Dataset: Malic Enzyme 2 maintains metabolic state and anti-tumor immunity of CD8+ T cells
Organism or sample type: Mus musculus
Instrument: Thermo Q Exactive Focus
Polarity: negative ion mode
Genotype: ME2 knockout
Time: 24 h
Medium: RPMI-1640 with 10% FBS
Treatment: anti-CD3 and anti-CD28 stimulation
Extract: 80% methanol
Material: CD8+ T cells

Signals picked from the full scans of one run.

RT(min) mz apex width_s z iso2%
14.04 379.920 3.5e5 5 - -
14.04 312.985 3.1e5 5 - -
14.04 341.964 2.8e5 7 - -
14.04 132.010 2.7e5 7 - -
14.04 262.025 1.9e5 8 - -
14.04 662.104 1.6e5 8 - -
14.04 132.052 1.6e5 10 - -
14.04 135.045 1.4e5 28 - -
14.06 202.988 2.1e6 44 - -
14.06 378.936 1.9e6 8 1 18
14.06 340.980 1.7e6 8 1 20
14.06 327.976 6.1e5 8 - -
14.06 214.034 5.0e5 9 - -
14.06 230.008 3.9e5 8 - -
14.06 72.009 2.6e5 9 - -
14.06 307.956 2.6e5 8 - -
14.06 187.988 2.1e5 8 - -
14.06 303.931 2.1e5 8 - -
14.06 291.925 2.1e5 8 - -
14.06 202.013 2.0e5 11 - -
14.06 215.983 2.0e5 7 - -
14.06 418.929 1.8e5 5 - -
14.06 500.875 1.6e5 7 - -
14.06 312.002 1.4e5 5 - -
14.08 253.948 9.5e5 11 - -
14.08 225.953 3.5e5 12 - -
14.08 349.967 3.4e5 10 - -
14.08 229.024 3.3e5 14 - -
14.08 237.974 3.0e5 10 - -
14.08 285.965 2.3e5 9 - -
14.08 209.979 1.6e5 10 - -
14.08 434.903 1.5e5 7 - -
14.11 302.102 1.0e6 6 - -
14.11 414.095 6.0e5 6 - -
14.11 171.007 5.5e5 6 - -
14.11 307.899 4.4e5 11 - -
14.11 336.052 3.9e5 6 - -
14.11 405.876 3.0e5 11 - -
14.11 78.959 2.3e5 6 - -
14.11 351.925 1.7e5 8 - -
14.11 445.811 1.7e5 8 - -
14.11 461.843 1.6e5 9 - -
14.11 425.953 1.6e5 7 - -
14.11 447.944 1.5e5 10 - -
14.11 341.887 1.3e5 10 - -
14.13 365.941 7.8e5 15 - -
14.13 75.009 7.5e5 79 - -
14.13 268.948 5.9e5 24 - -
14.13 323.930 4.1e5 14 - -
14.13 421.908 2.2e5 13 - -
14.13 255.946 1.7e5 11 - -
14.13 266.980 1.5e5 12 - -
14.13 152.996 1.4e5 7 - -
14.15 119.017 1.6e6 29 - -
14.15 213.186 3.0e5 248 - -
14.15 343.070 2.4e5 7 - -
14.15 519.885 1.5e5 14 - -
14.18 312.026 7.3e5 6 - -
14.18 457.022 5.9e5 7 - -
14.18 353.078 4.0e5 7 - -
14.18 348.001 3.1e5 6 - -
14.18 349.982 2.4e5 6 - -
14.18 131.083 1.7e5 6 - -
14.20 681.988 7.7e5 6 - -
14.20 320.056 3.0e5 15 - -
14.20 628.057 1.9e5 6 - -
14.20 217.010 1.7e5 20 - -
14.20 174.089 1.6e5 7 - -
14.20 358.012 1.4e5 11 - -
14.23 346.057 6.5e5 8 - -
14.23 354.916 3.5e5 23 - -
14.23 463.918 2.5e5 15 - -
14.23 299.003 2.0e5 17 - -
14.23 132.947 1.7e5 20 - -
14.25 238.892 8.5e5 16 - -
14.25 219.008 3.0e5 67 - -
14.25 452.893 2.6e5 16 - -
14.25 159.015 1.8e5 28 - -
14.25 120.017 1.4e5 21 - -
14.27 114.980 1.4e6 12 - -
14.27 332.869 1.1e6 5 - -
14.27 428.848 1.1e6 7 - -
14.27 98.956 1.0e6 5 - -
14.27 194.937 9.9e5 5 - -
14.27 316.855 6.7e5 5 - -
14.27 386.837 6.0e5 5 - -
14.27 288.860 5.9e5 5 - -
14.27 526.825 5.2e5 7 - -
14.27 484.815 5.2e5 7 - -
14.27 314.897 5.0e5 5 - -
14.27 216.919 4.4e5 5 - -
14.27 292.906 4.1e5 5 - -
14.27 276.848 4.0e5 16 - -
14.27 234.892 3.3e5 7 - -
14.27 468.783 3.2e5 5 - -
14.27 430.846 2.9e5 5 - -
14.27 134.916 2.9e5 4 - -
14.27 370.806 2.5e5 5 - -
14.27 630.769 2.2e5 13 - -
14.27 550.869 2.1e5 8 - -
14.27 582.792 1.7e5 5 - -
14.27 83.036 1.4e5 15 - -
14.27 315.984 1.4e5 21 - -
14.29 336.972 8.8e5 15 - -
14.29 412.958 7.6e5 16 1 18
14.29 394.896 6.6e5 13 - -
14.29 572.861 5.6e5 13 - -
14.29 530.793 5.4e5 15 - -
14.29 474.884 5.3e5 16 - -
14.29 272.970 5.0e5 23 - -
14.29 156.995 4.9e5 20 - -
14.29 220.996 4.8e5 73 - -
14.29 328.891 4.5e5 17 - -
14.29 510.935 4.3e5 15 - -
14.29 742.779 3.7e5 9 - -
14.29 171.007 3.6e5 9 - -
14.29 576.818 3.0e5 9 - -
14.29 157.018 2.6e5 16 - -
14.29 786.788 2.6e5 7 - -
14.29 432.874 2.3e5 21 - -
14.29 390.805 2.1e5 20 - -
14.29 418.800 1.9e5 13 - -
14.29 492.838 1.8e5 14 - -
14.29 116.979 1.5e5 16 - -
14.29 338.970 1.4e5 13 - -
14.29 316.979 1.3e5 17 - -
14.29 436.947 1.3e5 13 - -
14.31 506.889 2.1e6 10 1 33
14.31 686.812 1.2e6 8 1 56
14.31 548.900 1.1e6 9 1 39
14.31 338.930 1.1e6 10 - -
14.31 221.031 9.8e5 8 - -
14.31 546.825 7.9e5 12 - -
14.31 436.907 6.5e5 9 - -
14.31 604.867 6.3e5 9 - -
14.31 574.820 6.0e5 11 - -
14.31 646.877 5.1e5 8 - -
14.31 476.842 5.0e5 12 - -
14.31 388.913 4.5e5 16 - -
14.31 784.789 4.4e5 8 - -
14.31 628.770 3.9e5 10 - -
14.31 606.865 3.8e5 8 - -
14.31 672.797 3.7e5 9 - -
14.31 468.924 3.3e5 17 - -
14.31 646.800 2.8e5 9 - -
14.31 726.748 2.8e5 8 - -
14.31 548.823 2.8e5 13 - -
14.31 532.791 2.4e5 13 - -
14.31 744.854 2.4e5 9 - -
14.31 534.884 2.3e5 9 - -
14.31 574.859 2.2e5 9 - -
14.31 486.890 2.1e5 10 - -
14.31 674.795 2.1e5 8 - -
14.31 478.840 1.9e5 15 - -
14.31 824.725 1.8e5 9 - -
14.31 290.935 1.7e5 16 - -
14.31 786.768 1.6e5 8 - -
14.31 672.836 1.6e5 12 - -
14.31 494.872 1.5e5 9 - -
14.31 159.966 1.5e5 19 - -
14.31 412.908 1.5e5 13 - -
14.31 324.914 1.4e5 16 - -
14.31 298.917 1.4e5 11 - -
14.31 510.886 1.4e5 9 - -
14.31 320.823 1.3e5 11 - -
14.34 588.835 2.1e6 10 1 39
14.34 158.970 2.0e6 16 1 8
14.34 314.981 1.2e6 21 - -
14.34 448.847 1.2e6 12 1 31
14.34 238.994 8.8e5 17 - -
14.34 158.995 7.6e5 16 - -
14.34 280.888 7.4e5 13 - -
14.34 644.802 6.4e5 9 - -
14.34 240.953 6.3e5 15 - -
14.34 370.947 6.2e5 19 - -
14.34 434.949 6.0e5 13 - -
14.34 212.958 5.9e5 17 - -
14.34 156.995 5.6e5 16 - -
14.34 296.919 5.2e5 12 - -
14.34 492.873 5.0e5 9 - -
14.34 490.916 4.7e5 13 - -
14.34 216.995 4.2e5 23 - -
14.34 380.863 3.4e5 10 - -
14.34 670.838 3.4e5 11 - -
14.34 532.926 3.3e5 8 - -
14.34 247.985 3.3e5 5 - -
14.34 314.804 3.3e5 14 - -
14.34 156.963 3.2e5 13 - -
14.34 128.960 3.1e5 15 - -
14.34 340.928 2.5e5 8 - -
14.34 274.178 2.5e5 5 - -
14.34 648.876 2.4e5 8 - -
14.34 438.905 2.4e5 9 - -
14.34 628.828 2.3e5 10 - -
14.34 452.902 2.3e5 12 - -
14.34 550.881 2.2e5 8 - -
14.34 354.925 2.2e5 13 - -
14.34 532.809 2.2e5 12 - -
14.34 434.814 2.2e5 15 - -
14.34 426.868 2.1e5 15 - -
14.34 744.777 2.0e5 5 - -
14.34 434.832 2.0e5 15 - -
14.34 630.786 2.0e5 9 - -
14.34 476.882 1.9e5 10 - -
14.34 394.936 1.9e5 16 - -
14.34 460.869 1.8e5 17 - -
14.34 396.877 1.8e5 10 - -
14.34 688.792 1.8e5 9 - -
14.34 566.902 1.7e5 15 - -
14.34 300.965 1.7e5 19 - -
14.34 494.854 1.6e5 12 - -
14.34 524.846 1.5e5 11 - -
14.34 224.979 1.5e5 19 - -
14.34 608.912 1.4e5 10 - -
14.34 516.778 1.4e5 15 - -
14.34 592.832 1.4e5 12 - -
14.34 256.948 1.4e5 11 - -
14.34 612.797 1.4e5 19 - -
14.36 392.018 1.6e6 6 - -
14.36 350.870 1.4e6 15 - -
14.36 252.893 1.1e6 16 - -
14.36 192.958 1.1e6 20 - -
14.36 121.030 1.1e6 83 - -
14.36 278.930 9.2e5 23 - -
14.36 378.865 9.1e5 13 - -
14.36 429.974 8.9e5 6 - -
14.36 376.907 8.8e5 18 1 25
14.36 334.839 8.0e5 18 - -
14.36 156.987 7.8e5 16 - -
14.36 640.961 7.3e5 5 - -
14.36 432.816 6.9e5 16 - -
14.36 700.982 4.7e5 5 - -
14.36 352.868 4.3e5 15 - -
14.36 738.938 3.7e5 5 - -
14.36 336.837 3.1e5 14 - -
14.36 322.899 2.8e5 12 - -
14.36 137.997 2.7e5 20 - -
14.36 336.854 2.5e5 13 - -
14.36 530.851 2.2e5 16 - -
14.36 590.815 2.1e5 10 - -
14.36 394.860 2.0e5 15 - -
14.36 396.895 1.8e5 13 - -
14.36 144.955 1.7e5 17 - -
14.36 514.819 1.7e5 17 - -
14.36 488.783 1.7e5 16 - -
14.36 100.965 1.6e5 16 - -
14.36 467.930 1.5e5 5 - -
14.36 322.956 1.5e5 16 - -
14.36 390.910 1.5e5 10 - -
14.38 675.988 7.0e5 5 - -
14.38 225.062 3.4e5 10 - -
14.38 323.029 2.0e5 9 - -
14.38 362.891 1.7e5 12 - -
14.38 282.886 1.6e5 16 - -
14.38 296.883 1.5e5 18 - -
14.38 356.932 1.4e5 13 - -
14.40 578.011 1.9e6 8 1 -
14.40 760.081 9.2e5 5 1 -
14.40 334.896 4.2e5 20 - -
14.40 700.060 3.7e5 5 - -
14.40 196.995 2.7e5 14 - -
14.40 264.914 2.2e5 16 - -
14.40 798.037 2.2e5 5 - -
14.40 314.990 2.2e5 9 - -
14.40 73.567 2.1e5 6 - -
14.40 610.114 1.8e5 6 - -
14.40 374.774 1.7e5 8 - -
14.40 410.883 1.4e5 17 - -
14.42 236.862 1.3e6 16 - -
14.42 413.979 9.5e5 5 - -
14.42 300.050 4.7e5 8 - -
14.42 236.919 4.4e5 9 - -
14.42 347.041 3.4e5 8 - -
14.42 238.860 2.5e5 17 - -
14.42 416.842 2.3e5 17 - -
14.42 277.034 2.1e5 10 - -
14.42 292.828 2.1e5 6 - -
14.42 95.980 2.0e5 16 - -
14.42 290.968 1.8e5 8 - -
14.42 270.849 1.7e5 9 - -
14.42 280.928 1.7e5 14 - -
14.42 401.131 1.6e5 6 - -
14.42 117.019 1.6e5 11 - -
14.42 312.905 1.5e5 17 - -
14.44 115.004 1.4e6 9 - -
14.44 333.060 1.1e6 6 - -
14.44 629.136 8.8e5 5 - -
14.44 161.046 6.1e5 8 - -
14.44 371.539 5.9e5 6 - -
14.44 160.950 5.5e5 10 - -
14.44 220.888 4.0e5 6 - -
14.44 172.958 3.8e5 12 - -
14.44 360.049 3.5e5 8 - -
14.44 398.005 3.1e5 5 - -
14.44 71.014 3.0e5 10 - -
14.44 318.865 2.7e5 8 - -
14.44 116.960 2.7e5 8 - -
14.44 230.914 2.3e5 21 - -
14.44 264.857 1.4e5 6 - -
14.46 375.039 1.0e6 5 - -
14.46 272.089 4.5e5 5 - -
14.46 649.102 1.7e5 8 - -
14.48 322.045 6.3e5 7 - -
14.48 262.956 5.0e5 5 - -
14.48 72.993 2.8e5 9 - -
14.48 307.115 2.2e5 5 - -
14.48 166.984 1.5e5 21 - -
14.51 330.880 2.1e6 7 - -
14.51 422.088 1.8e6 7 - -
14.51 259.023 1.5e6 7 - -
14.51 214.892 1.4e6 4 - -
14.51 254.959 1.3e6 9 - -
14.51 114.936 1.1e6 15 - -
14.51 292.915 8.3e5 7 - -
14.51 276.950 7.6e5 8 - -
14.51 198.984 6.6e5 7 - -
14.51 194.938 5.6e5 7 - -
14.51 96.981 4.9e5 5 - -
14.51 608.754 4.2e5 5 - -
14.51 201.020 2.5e5 5 - -
14.53 450.839 1.9e6 5 - -
14.53 334.851 1.4e6 6 - -
14.53 236.949 1.2e6 9 - -
14.53 356.833 1.2e6 6 - -
14.53 236.874 9.2e5 5 - -
14.53 196.951 7.0e5 6 - -
14.53 80.963 6.9e5 12 - -
14.53 254.885 6.5e5 6 - -
14.53 396.909 6.1e5 9 - -
14.53 734.721 5.5e5 6 - -
14.53 173.009 5.4e5 4 - -
14.53 184.986 4.8e5 5 - -
14.53 330.871 4.5e5 4 - -
14.53 208.947 4.4e5 4 - -
14.53 428.857 4.2e5 4 - -
14.53 296.887 3.2e5 6 - -
14.55 494.803 2.1e6 6 - -
14.55 592.780 1.9e6 5 - -
14.55 292.924 1.8e6 8 - -
14.55 614.762 1.5e6 5 - -
14.55 316.910 7.4e5 5 - -
14.55 274.904 5.3e5 6 - -
14.55 178.940 5.3e5 6 - -
14.55 118.952 4.7e5 11 - -
14.55 300.891 3.2e5 7 - -
14.57 489.820 2.1e6 5 - -
14.57 674.783 2.0e6 5 - -
14.57 516.785 1.8e6 6 - -
14.57 218.933 1.8e6 5 - -
14.57 538.809 1.5e6 5 - -
14.57 636.785 1.5e6 5 - -
14.57 438.836 1.4e6 5 - -
14.57 396.826 1.4e6 6 - -
14.57 158.926 1.3e6 7 - -
14.57 587.797 1.3e6 5 - -
14.57 178.975 1.3e6 11 - -
14.57 652.801 1.1e6 5 - -
14.57 636.744 1.1e6 4 - -
14.57 338.892 1.0e6 6 - -
14.57 545.982 9.6e5 5 - -
14.57 584.794 9.1e5 7 - -
14.57 647.777 9.0e5 5 - -
14.57 459.809 8.8e5 7 - -
14.57 300.867 8.7e5 5 - -
14.57 538.767 7.7e5 7 - -
14.57 178.978 6.2e5 10 - -
14.57 196.929 5.5e5 8 - -
14.57 418.808 5.1e5 7 - -
14.57 404.876 5.0e5 7 - -
14.57 458.852 5.0e5 6 - -
14.57 78.949 5.0e5 8 - -
14.57 729.738 4.6e5 5 - -
14.57 260.964 4.6e5 11 - -
14.57 480.833 4.4e5 5 - -
14.57 136.962 3.8e5 9 - -
14.59 160.962 2.1e6 11 - -
14.59 740.729 2.0e6 6 - -
14.59 448.005 2.0e6 8 - -
14.59 306.898 1.8e6 10 - -
14.59 266.906 1.6e6 7 - -
14.59 511.802 1.5e6 5 - -
14.59 432.845 1.4e6 6 - -
14.59 426.858 1.4e6 6 - -
14.59 276.941 1.4e6 11 - -
14.59 784.693 1.3e6 5 - -
14.59 571.782 1.2e6 5 - -
14.59 460.818 1.1e6 6 - -
14.59 582.772 9.9e5 5 - -
14.59 448.840 8.8e5 7 - -
14.59 567.964 8.7e5 5 - -
14.59 429.840 8.5e5 5 - -
14.59 344.831 6.9e5 7 - -
14.59 560.749 6.2e5 5 - -
14.59 444.845 5.6e5 5 - -
14.59 360.874 5.3e5 7 - -
14.59 560.833 4.5e5 5 - -
14.59 418.883 4.3e5 8 - -
14.61 78.958 2.1e6 7 - -
14.61 141.013 2.0e6 8 - -
14.61 462.814 1.9e6 6 - -
